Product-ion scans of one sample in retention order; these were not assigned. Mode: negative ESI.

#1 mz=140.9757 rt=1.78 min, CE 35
m=58.061 h=3; m=59.014 h=100; m=62.114 h=3; m=78.939 h=3; m=83.536 h=3; m=92.757 h=3; m=116.393 h=3

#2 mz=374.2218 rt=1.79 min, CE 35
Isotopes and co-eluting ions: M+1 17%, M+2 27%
m=52.056 h=58; m=59.013 h=100; m=63.039 h=55; m=70.064 h=47; m=221.927 h=52; m=227.205 h=60; m=235.911 h=49

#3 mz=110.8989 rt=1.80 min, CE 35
m=61.094 h=23; m=67.030 h=84; m=68.014 h=95; m=108.003 h=20; m=110.899 h=100

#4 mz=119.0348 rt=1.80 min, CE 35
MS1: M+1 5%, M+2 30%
m=59.014 h=100

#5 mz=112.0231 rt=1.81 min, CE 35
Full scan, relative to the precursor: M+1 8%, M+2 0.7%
m=54.916 h=12; m=112.023 h=100

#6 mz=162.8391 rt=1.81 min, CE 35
m=55.837 h=11; m=59.518 h=11; m=69.550 h=11; m=71.554 h=13; m=75.640 h=12; m=80.413 h=13; m=100.011 h=14; m=117.480 h=13; m=125.433 h=12; m=135.780 h=11; m=144.960 h=13; m=162.838 h=100

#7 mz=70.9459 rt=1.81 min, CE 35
m=68.820 h=100

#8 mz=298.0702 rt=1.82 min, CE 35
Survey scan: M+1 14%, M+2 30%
m=119.002 h=73; m=154.869 h=59; m=180.211 h=59; m=180.933 h=60; m=183.012 h=100

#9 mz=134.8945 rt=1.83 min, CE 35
m=55.917 h=2; m=59.013 h=4; m=99.925 h=42; m=116.892 h=2; m=116.911 h=2; m=127.062 h=2; m=134.894 h=100

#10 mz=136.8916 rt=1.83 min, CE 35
m=66.034 h=7; m=93.045 h=76; m=99.925 h=31; m=126.110 h=5; m=136.891 h=100

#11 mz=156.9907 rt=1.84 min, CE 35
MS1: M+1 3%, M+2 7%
m=59.014 h=100; m=69.034 h=4

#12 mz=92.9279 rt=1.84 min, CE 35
m=53.152 h=39; m=54.516 h=43; m=66.379 h=42; m=73.575 h=44; m=92.927 h=100

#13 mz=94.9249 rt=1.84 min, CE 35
m=52.015 h=62; m=62.955 h=58; m=70.033 h=64; m=73.932 h=57; m=94.925 h=100

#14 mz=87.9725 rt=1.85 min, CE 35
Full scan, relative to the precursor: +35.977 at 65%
m=50.276 h=87; m=51.681 h=93; m=53.389 h=99; m=53.795 h=98; m=57.322 h=88; m=65.894 h=100; m=80.171 h=87

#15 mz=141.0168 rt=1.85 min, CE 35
m=56.384 h=4; m=59.014 h=100; m=64.316 h=4; m=65.192 h=4; m=70.946 h=8; m=84.235 h=4; m=101.531 h=4; m=130.337 h=4

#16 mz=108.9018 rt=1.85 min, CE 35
m=53.798 h=18; m=54.590 h=18; m=66.373 h=20; m=89.369 h=18; m=108.902 h=100

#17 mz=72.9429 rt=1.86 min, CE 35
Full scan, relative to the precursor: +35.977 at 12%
m=50.523 h=100; m=58.300 h=100; m=59.679 h=99; m=65.615 h=96

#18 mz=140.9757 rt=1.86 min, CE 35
m=58.900 h=5; m=59.014 h=100; m=61.063 h=5; m=70.946 h=13; m=136.841 h=4; m=137.067 h=5

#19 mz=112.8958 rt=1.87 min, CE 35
m=68.884 h=40; m=68.995 h=100; m=71.062 h=57; m=94.084 h=42

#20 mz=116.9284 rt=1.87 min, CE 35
m=59.013 h=48; m=63.018 h=9; m=73.029 h=11; m=99.925 h=100; m=116.928 h=60

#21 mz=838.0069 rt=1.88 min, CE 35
m=70.946 h=83; m=72.943 h=57; m=87.972 h=59; m=89.969 h=43; m=123.949 h=32; m=140.975 h=100; m=142.972 h=66; m=144.970 h=30; m=193.978 h=36; m=195.975 h=54; m=197.973 h=30; m=248.978 h=27; m=301.982 h=21; m=428.984 h=29; m=435.487 h=25; m=458.870 h=29; m=462.989 h=41; m=481.321 h=31

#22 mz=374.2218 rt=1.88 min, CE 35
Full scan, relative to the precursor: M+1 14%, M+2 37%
m=53.043 h=49; m=59.013 h=100; m=203.220 h=56; m=232.108 h=63; m=261.199 h=68; m=313.198 h=56

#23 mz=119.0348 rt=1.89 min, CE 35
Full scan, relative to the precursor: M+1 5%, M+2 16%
m=59.014 h=100

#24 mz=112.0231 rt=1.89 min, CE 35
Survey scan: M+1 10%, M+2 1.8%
m=88.033 h=19; m=112.023 h=100

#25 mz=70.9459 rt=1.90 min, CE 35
m=53.780 h=99; m=57.642 h=100

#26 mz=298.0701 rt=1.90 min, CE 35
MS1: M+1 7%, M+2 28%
m=72.046 h=77; m=160.041 h=85; m=196.919 h=95; m=204.062 h=100; m=232.105 h=85; m=245.070 h=82

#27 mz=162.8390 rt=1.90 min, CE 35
m=75.073 h=21; m=110.008 h=22; m=112.026 h=22; m=162.838 h=100

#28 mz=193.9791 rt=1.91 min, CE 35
m=70.946 h=100; m=87.972 h=17; m=124.081 h=8; m=149.976 h=6; m=149.996 h=14; m=150.003 h=9; m=150.010 h=10

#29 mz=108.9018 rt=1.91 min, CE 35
m=50.228 h=19; m=60.958 h=23; m=61.765 h=17; m=62.697 h=18; m=74.337 h=20; m=80.572 h=15; m=80.647 h=17; m=94.338 h=20; m=108.902 h=100

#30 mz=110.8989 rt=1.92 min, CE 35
m=67.030 h=66; m=68.014 h=57; m=74.984 h=23; m=110.899 h=100

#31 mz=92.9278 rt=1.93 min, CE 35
m=51.014 h=40; m=56.297 h=37; m=56.471 h=34; m=56.587 h=35; m=60.356 h=36; m=65.014 h=47; m=74.364 h=33; m=92.927 h=100

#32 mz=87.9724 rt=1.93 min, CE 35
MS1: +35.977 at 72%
m=52.399 h=83; m=57.739 h=75; m=68.981 h=79; m=69.261 h=90; m=71.154 h=100; m=72.874 h=78; m=74.392 h=79; m=76.009 h=81

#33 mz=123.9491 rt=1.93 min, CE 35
m=53.164 h=100; m=55.393 h=98; m=63.763 h=100; m=72.122 h=95; m=80.644 h=100; m=86.694 h=82; m=97.362 h=94

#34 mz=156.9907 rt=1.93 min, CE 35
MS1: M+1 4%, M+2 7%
m=59.014 h=100; m=69.034 h=4

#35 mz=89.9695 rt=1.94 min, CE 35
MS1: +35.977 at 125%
m=56.384 h=88; m=59.652 h=88; m=60.380 h=85; m=70.650 h=100; m=75.027 h=90

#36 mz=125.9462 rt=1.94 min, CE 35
m=53.601 h=52; m=55.096 h=57; m=67.310 h=55; m=68.995 h=100; m=74.126 h=53; m=78.063 h=56; m=105.068 h=56; m=108.806 h=60

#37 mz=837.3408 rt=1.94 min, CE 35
m=70.946 h=95; m=72.943 h=74; m=87.972 h=88; m=89.969 h=59; m=123.949 h=40; m=125.946 h=58; m=140.976 h=90; m=142.972 h=100; m=193.978 h=46; m=195.976 h=72; m=301.982 h=40; m=355.985 h=39; m=409.986 h=47; m=445.987 h=35; m=462.988 h=53; m=464.986 h=43; m=480.659 h=39; m=481.990 h=36

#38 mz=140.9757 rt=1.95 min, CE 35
m=59.014 h=100; m=61.079 h=6; m=70.946 h=30; m=106.949 h=6; m=113.082 h=6

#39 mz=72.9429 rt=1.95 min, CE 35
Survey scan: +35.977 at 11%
m=57.243 h=100; m=59.892 h=97; m=60.730 h=94; m=65.650 h=96; m=70.065 h=99

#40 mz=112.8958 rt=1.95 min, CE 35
m=54.304 h=34; m=57.326 h=35; m=65.165 h=37; m=68.995 h=100; m=81.839 h=37; m=105.376 h=34

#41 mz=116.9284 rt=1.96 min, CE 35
m=59.013 h=30; m=60.027 h=13; m=73.029 h=52; m=99.925 h=100; m=116.928 h=72

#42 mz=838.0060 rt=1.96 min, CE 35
m=70.946 h=70; m=72.943 h=61; m=87.972 h=64; m=89.969 h=67; m=123.949 h=55; m=125.946 h=36; m=140.975 h=88; m=142.973 h=100; m=193.979 h=49; m=195.976 h=57; m=197.972 h=29; m=248.979 h=25; m=301.983 h=37; m=356.982 h=33; m=357.980 h=34; m=409.986 h=33; m=461.991 h=25; m=462.988 h=37

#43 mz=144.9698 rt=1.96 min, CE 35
m=50.284 h=75; m=51.892 h=85; m=53.146 h=84; m=53.722 h=92; m=56.169 h=80; m=72.943 h=84; m=87.039 h=89; m=94.712 h=100; m=95.406 h=90; m=100.003 h=76

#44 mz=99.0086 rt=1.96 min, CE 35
m=57.963 h=100; m=83.847 h=83

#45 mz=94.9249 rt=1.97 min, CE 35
m=51.185 h=46; m=51.735 h=42; m=52.256 h=42; m=55.395 h=44; m=56.514 h=40; m=59.013 h=100; m=64.346 h=43; m=65.544 h=54; m=65.712 h=43; m=69.733 h=51; m=83.774 h=47; m=90.512 h=46; m=94.925 h=48

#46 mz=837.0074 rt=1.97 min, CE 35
m=70.946 h=84; m=72.943 h=57; m=87.972 h=98; m=89.969 h=51; m=123.949 h=42; m=125.946 h=32; m=140.975 h=99; m=142.973 h=100; m=193.979 h=49; m=195.976 h=56; m=301.983 h=36; m=354.986 h=40; m=408.989 h=31; m=409.987 h=47; m=410.984 h=34; m=435.488 h=36; m=437.486 h=32; m=462.989 h=67

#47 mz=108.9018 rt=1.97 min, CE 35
m=51.955 h=21; m=52.959 h=20; m=65.023 h=20; m=68.068 h=18; m=108.902 h=100

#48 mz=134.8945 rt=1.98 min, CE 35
m=59.013 h=3; m=59.902 h=2; m=63.091 h=2; m=72.058 h=2; m=99.925 h=42; m=104.993 h=2; m=134.894 h=100

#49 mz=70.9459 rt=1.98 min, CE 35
m=51.881 h=100; m=60.688 h=100; m=64.247 h=85; m=66.232 h=89

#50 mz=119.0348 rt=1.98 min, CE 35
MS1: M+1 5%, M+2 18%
m=59.014 h=100

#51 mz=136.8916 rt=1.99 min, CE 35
m=93.034 h=11; m=93.045 h=57; m=99.925 h=42; m=106.978 h=6; m=136.891 h=100

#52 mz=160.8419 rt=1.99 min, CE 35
m=59.013 h=9; m=71.014 h=100; m=87.008 h=13; m=99.008 h=100; m=160.842 h=37

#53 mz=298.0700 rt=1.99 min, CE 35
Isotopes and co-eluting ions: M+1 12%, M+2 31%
m=108.082 h=100; m=160.948 h=81; m=164.210 h=76; m=286.303 h=82

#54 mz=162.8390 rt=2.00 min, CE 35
m=55.358 h=17; m=66.571 h=16; m=91.300 h=16; m=103.337 h=17; m=126.906 h=20; m=160.954 h=18; m=162.839 h=100

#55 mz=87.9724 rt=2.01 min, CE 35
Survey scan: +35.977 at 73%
m=50.815 h=96; m=51.465 h=100; m=53.984 h=83; m=56.460 h=90; m=63.784 h=100; m=73.597 h=99; m=80.321 h=88

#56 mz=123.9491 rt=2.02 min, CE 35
m=51.699 h=100; m=77.597 h=90; m=108.692 h=96

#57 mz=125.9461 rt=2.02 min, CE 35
m=57.292 h=57; m=62.546 h=62; m=62.766 h=62; m=68.995 h=100; m=69.722 h=52; m=81.753 h=57; m=84.837 h=58; m=89.803 h=52

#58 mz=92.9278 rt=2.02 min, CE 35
m=50.989 h=61; m=53.276 h=55; m=54.282 h=59; m=61.446 h=53; m=65.014 h=71; m=69.488 h=54; m=76.664 h=51; m=77.540 h=56; m=82.228 h=50; m=83.842 h=61; m=92.927 h=100

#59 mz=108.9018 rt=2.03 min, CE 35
m=52.086 h=19; m=59.172 h=16; m=62.254 h=17; m=67.780 h=18; m=71.854 h=18; m=80.683 h=17; m=92.115 h=16; m=95.138 h=21; m=104.664 h=17; m=105.932 h=17; m=108.901 h=100

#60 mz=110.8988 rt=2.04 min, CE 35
m=51.485 h=22; m=52.102 h=19; m=107.207 h=18; m=110.899 h=100

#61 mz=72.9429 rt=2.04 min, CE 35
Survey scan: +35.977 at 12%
m=61.833 h=86; m=66.955 h=100

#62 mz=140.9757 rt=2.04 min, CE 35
m=59.014 h=100; m=64.094 h=7; m=70.069 h=8; m=70.946 h=45; m=88.948 h=8; m=123.013 h=8

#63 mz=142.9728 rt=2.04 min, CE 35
m=53.073 h=41; m=59.013 h=41; m=72.943 h=100; m=90.981 h=51

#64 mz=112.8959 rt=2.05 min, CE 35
m=66.341 h=12; m=68.543 h=12; m=68.995 h=100; m=71.557 h=13; m=73.831 h=11; m=87.727 h=12

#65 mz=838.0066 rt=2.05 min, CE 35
m=70.946 h=96; m=72.943 h=66; m=87.972 h=81; m=89.969 h=50; m=123.949 h=61; m=125.946 h=59; m=140.975 h=80; m=142.973 h=100; m=193.978 h=47; m=195.976 h=47; m=301.982 h=35; m=409.985 h=59; m=437.486 h=43; m=445.987 h=42; m=462.991 h=54; m=463.655 h=42; m=464.987 h=33; m=481.323 h=36

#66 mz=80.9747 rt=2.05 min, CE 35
m=51.963 h=86; m=52.150 h=82; m=61.924 h=82; m=62.849 h=91; m=69.341 h=100

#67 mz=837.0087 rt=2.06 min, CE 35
m=70.946 h=100; m=72.943 h=67; m=87.972 h=62; m=89.969 h=36; m=123.949 h=47; m=125.946 h=37; m=140.975 h=96; m=142.972 h=59; m=193.979 h=33; m=195.976 h=34; m=354.985 h=33; m=355.983 h=32; m=407.988 h=43; m=409.985 h=46; m=435.489 h=28; m=445.321 h=27; m=462.989 h=36; m=480.657 h=34

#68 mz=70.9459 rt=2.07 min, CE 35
m=50.276 h=93; m=51.486 h=86; m=51.966 h=80; m=52.285 h=90; m=52.501 h=78; m=53.972 h=77; m=54.770 h=99; m=55.039 h=91; m=55.042 h=79; m=56.429 h=81; m=60.280 h=93; m=63.711 h=100; m=63.840 h=89; m=64.737 h=80; m=65.194 h=81; m=66.918 h=83; m=67.978 h=85; m=70.946 h=87

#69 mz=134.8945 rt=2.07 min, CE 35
m=59.013 h=3; m=92.025 h=2; m=99.925 h=46; m=108.117 h=2; m=134.894 h=100

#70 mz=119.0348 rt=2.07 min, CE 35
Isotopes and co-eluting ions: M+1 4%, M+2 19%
m=59.014 h=100

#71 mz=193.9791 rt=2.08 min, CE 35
m=70.946 h=100; m=71.094 h=6; m=73.905 h=6; m=84.979 h=6; m=87.972 h=26; m=122.027 h=7

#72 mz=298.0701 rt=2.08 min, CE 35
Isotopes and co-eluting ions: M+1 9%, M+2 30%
m=56.904 h=61; m=57.908 h=71; m=68.993 h=76; m=72.067 h=62; m=179.183 h=70; m=183.011 h=100; m=198.866 h=87; m=212.044 h=79; m=212.229 h=78

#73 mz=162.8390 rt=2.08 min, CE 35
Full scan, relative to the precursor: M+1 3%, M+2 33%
m=50.619 h=11; m=51.756 h=11; m=51.831 h=13; m=53.850 h=11; m=55.357 h=15; m=58.237 h=11; m=60.537 h=13; m=63.984 h=14; m=79.549 h=12; m=84.086 h=12; m=101.643 h=14; m=132.712 h=12; m=159.407 h=12; m=162.839 h=100

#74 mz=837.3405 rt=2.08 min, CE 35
m=70.946 h=89; m=72.943 h=37; m=87.972 h=72; m=89.969 h=48; m=123.949 h=60; m=125.946 h=34; m=140.975 h=100; m=142.973 h=79; m=193.979 h=42; m=195.976 h=48; m=197.973 h=33; m=301.983 h=40; m=354.985 h=42; m=407.989 h=35; m=409.985 h=39; m=428.318 h=28; m=436.487 h=29; m=462.989 h=36

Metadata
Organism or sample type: Vibrio cholerae
Mass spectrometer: Thermo Fusion Orbitrap
Material: bacterial cells
Method: hilic neg
Strain: N16961 background
Sample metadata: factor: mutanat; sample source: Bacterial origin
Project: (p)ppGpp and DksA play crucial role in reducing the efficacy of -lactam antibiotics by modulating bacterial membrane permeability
